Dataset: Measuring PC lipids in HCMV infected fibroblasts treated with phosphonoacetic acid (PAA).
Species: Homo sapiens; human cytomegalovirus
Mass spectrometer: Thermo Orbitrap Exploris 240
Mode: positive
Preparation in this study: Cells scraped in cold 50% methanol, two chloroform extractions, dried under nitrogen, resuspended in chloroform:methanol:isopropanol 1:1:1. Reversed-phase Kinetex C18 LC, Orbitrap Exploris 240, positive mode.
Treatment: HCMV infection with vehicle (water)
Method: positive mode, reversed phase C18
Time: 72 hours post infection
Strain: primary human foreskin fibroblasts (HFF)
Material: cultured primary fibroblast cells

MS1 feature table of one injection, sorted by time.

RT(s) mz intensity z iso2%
1610 343.2114 1.2e5 - -
1610 497.2790 1.1e5 - -
1610 828.2784 9.9e4 - -
1610 513.4190 8.2e4 - -
1610 273.0622 8.3e4 - -
1610 732.5496 6.7e4 - -
1611 628.4989 2.1e5 - -
1611 394.3526 1.3e5 - -
1611 450.2769 8.8e4 - -
1611 716.5520 8.5e4 - -
1611 508.3995 8.5e4 - -
1611 702.8634 7.0e4 - -
1612 430.3889 2.6e5 1 -
1612 672.5254 1.4e5 - -
1612 483.4086 1.4e5 - -
1612 356.3524 9.7e4 - -
1612 248.0255 8.8e4 - -
1613 258.2702 3.2e5 - -
1613 420.3316 1.3e5 - -
1613 675.1475 1.2e5 - -
1614 251.0468 3.1e5 - -
1614 624.2358 1.0e5 - -
1614 443.3341 8.3e4 - -
1614 282.2791 6.4e4 - -
1614 751.5617 6.4e4 - -
1615 496.4206 3.0e5 1 -
1615 540.4468 2.9e5 1 -
1615 584.4728 2.0e5 1 -
1615 850.5097 1.6e5 - -
1615 210.2045 1.6e5 - -
1615 686.5410 7.7e4 - -
1616 438.3787 2.5e5 - -
1616 303.2253 1.9e5 - -
1616 238.1670 6.1e4 - -
1617 219.1743 4.0e5 - -
1617 642.5144 8.1e4 - -
1617 331.2845 6.8e4 - -
1618 452.3944 1.8e5 1 -
1618 492.1660 1.2e5 - -
1618 289.2096 1.1e5 - -
1618 226.1590 6.5e4 - -
1619 447.3468 1.1e5 - -
1619 790.5595 8.7e4 - -
1620 511.5195 2.0e5 - -
1620 628.1945 1.8e5 - -
1620 765.5778 1.5e5 - -
1620 270.2791 9.6e4 - -
1620 288.9220 8.5e4 - -
1620 554.4624 7.7e4 - -
1621 317.2410 2.8e5 - -
1621 492.8838 1.9e5 - -
1621 313.2736 1.6e5 - -
1621 566.8882 1.2e5 - -
1621 687.2013 1.1e5 - -
1621 732.5523 7.5e4 - -
1621 762.2185 7.4e4 - -
1622 278.2453 5.9e5 1 -
1622 353.2662 2.9e5 - -
1622 256.0461 1.8e5 - -
1622 593.4415 8.4e4 - -
1623 539.5508 1.3e5 - -
1623 335.2216 9.7e4 - -
1623 654.3134 7.2e4 - -
1624 294.9388 1.6e5 - -
1624 279.0932 1.4e5 - -
1625 406.3292 3.9e5 - -
1625 424.8968 2.3e5 - -
1625 760.5832 9.5e4 - -
1625 663.4529 8.7e4 - -
1626 485.4675 6.9e5 1 -
1626 443.4205 3.7e5 1 -
1626 321.3150 1.4e5 - -
1627 384.3472 6.3e5 1 -
1627 471.4518 5.0e5 1 -
1627 340.3482 1.1e5 - -
1627 205.0858 8.9e4 - -
1628 457.4362 2.4e5 1 -
1628 878.5778 1.8e5 - -
1628 428.3845 1.5e5 - -
1628 445.1197 1.0e5 - -
1629 283.2631 3.9e5 - -
1629 702.2131 2.7e5 - -
1629 310.3105 1.3e5 - -
1629 407.3328 1.0e5 - -
1629 544.4358 9.2e4 - -
1630 345.2997 1.1e5 - -
1631 282.2216 3.2e5 - -
1631 362.9262 1.8e5 - -
1632 491.3922 1.1e5 - -
1632 217.1071 9.5e4 - -
1633 483.3466 2.0e5 - -
1633 385.4154 1.2e5 - -
1633 352.8976 1.2e5 - -
1634 458.4203 1.1e5 - -
1635 306.2767 5.8e5 1 -
1635 906.5723 4.9e5 - -
1635 698.2548 1.5e5 - -
1635 230.2114 1.4e5 - -
1635 624.2362 1.2e5 - -
1636 381.2976 4.5e5 - -
1636 363.2529 2.1e5 - -
1636 532.4357 1.3e5 - -
1636 696.5534 2.2e5 - -
1638 257.1875 1.9e5 - -
1640 439.4619 3.4e5 - -
1640 560.4303 2.5e5 - -
1641 212.2009 4.1e5 - -
1641 834.2394 1.8e5 - -
1643 425.4464 3.8e5 - -
1644 578.4414 3.6e5 - -
1646 394.2933 7.3e5 - -
1646 472.4360 6.9e5 - -
1646 422.3265 4.0e5 - -
1646 200.2009 4.0e5 - -
1646 520.3996 2.9e5 - -
1646 423.3262 2.6e5 - -
1646 784.5781 2.5e5 - -
1646 518.3839 2.4e5 - -
1647 490.3888 7.8e5 - -
1647 257.1875 2.5e5 - -
1648 821.5216 6.3e5 - -
1648 546.4149 4.1e5 - -
1648 532.4358 3.7e5 - -
1648 544.4356 3.3e5 - -
1649 564.4253 3.9e5 - -
1650 458.4204 4.4e5 - -
1650 453.3668 3.7e5 - -
1651 507.3869 5.2e5 - -
1651 310.2310 3.0e5 - -
1651 578.4409 2.9e5 - -
1651 216.1958 2.6e5 - -
1652 783.5744 5.9e5 - -
1652 431.2377 5.7e5 - -
1652 225.1961 5.2e5 - -
1652 549.2404 4.7e5 - -
1652 430.3889 4.4e5 - -
1652 226.2165 1.9e5 - -
1653 436.3419 5.7e5 - -
1653 532.3993 4.2e5 - -
1653 202.1802 2.9e5 - -
1654 312.3260 5.3e5 - -
1655 934.6399 4.1e5 - -
1656 562.4017 3.1e5 - -
1656 360.3235 2.3e5 - -
1656 764.5741 2.2e5 - -
1657 506.3392 1.4e5 - -
1658 548.3858 2.6e5 - -
1658 507.4234 1.2e5 - -
1659 1170.7442 1.9e5 1 -
1659 352.8975 1.1e5 - -
1659 790.5587 9.0e4 - -
1660 219.1743 2.3e5 - -
1660 424.8967 1.9e5 - -
1660 560.4306 1.5e5 - -
1661 556.2547 2.0e5 1 -
1661 367.2632 1.9e5 - -
1661 339.2876 1.3e5 - -
1661 297.2188 1.1e5 - -
1661 283.2631 9.5e4 - -
1661 256.0460 1.5e5 - -
1661 624.8469 9.8e4 - -
1661 634.8759 6.7e4 - -
1662 453.4778 3.5e5 1 -
1662 430.9136 3.4e5 - -
1662 506.4200 2.1e5 - -
1662 303.2253 2.0e5 - -
1662 439.4621 1.8e5 - -
1662 566.8880 1.5e5 - -
1662 446.8879 8.9e4 - -
1662 289.2097 8.0e4 - -
1663 728.5615 1.1e5 - -
1663 240.2323 6.2e4 - -
1664 467.4934 3.5e5 1 -
1664 696.8455 8.3e4 - -
1665 419.3157 3.6e5 1 -
1665 317.2410 2.7e5 - -
1665 362.9262 2.2e5 - -
1665 520.4356 1.9e5 1 -
1666 338.2842 4.7e5 - -
1666 640.2980 8.2e4 - -
1666 244.2271 7.4e4 - -
1667 441.2975 1.2e5 - -
1667 515.8913 8.5e4 - -
1668 962.6349 3.6e5 1 17
1668 423.3257 2.0e5 - -
1668 288.9219 1.1e5 - -
1668 1004.6821 9.1e4 1 -
1668 205.0859 7.2e4 - -
1669 278.2454 1.0e5 - -
1669 984.5676 9.5e4 - -
1669 702.8631 8.9e4 - -
1670 983.5644 9.5e4 - -
1670 550.8426 6.2e4 - -
1671 628.8589 9.4e4 - -
1675 463.4258 1.3e5 - -
1682 379.0138 1.7e5 - -
1682 393.0659 1.1e5 - -
1682 350.9823 8.9e4 - -
1686 467.8369 1.4e5 1 -
1686 481.8893 1.4e5 - -
1687 513.8425 4.0e5 1 -
1687 485.8112 9.0e4 - -
1687 471.7956 7.4e4 - -
1687 511.8474 6.7e4 1 -
1687 453.7849 6.4e4 - -
1692 470.8116 7.3e4 - -
1701 513.8425 2.9e5 1 -
1701 467.8370 1.2e5 - -
1701 485.8113 1.1e5 - -
1701 471.7958 1.1e5 - -
1701 453.7846 7.3e4 - -
1701 481.8891 7.1e4 - -
1701 470.8114 6.5e4 - -
1701 511.8472 6.5e4 - -
1702 350.9824 1.1e5 - -
1702 379.0138 9.0e4 - -
1712 513.8425 2.3e5 1 -
1712 485.8112 1.0e5 1 -
1718 467.8371 1.1e5 - -
1718 471.7958 7.8e4 - -
1718 439.8058 7.3e4 - -
1728 513.8425 8.2e4 - -
1734 760.5850 6.8e4 1 -
1741 467.8370 1.5e5 1 -
1741 439.8058 9.1e4 - -
1741 453.8579 7.6e4 - -
1742 513.8425 3.2e5 1 -
1742 485.8112 1.8e5 1 -
1742 350.9824 1.3e5 1 -
1742 471.7957 1.2e5 - -
1742 379.0139 1.1e5 1 -
1742 453.7847 9.9e4 - -
1742 470.8116 9.6e4 1 -
1742 481.8890 6.6e4 - -
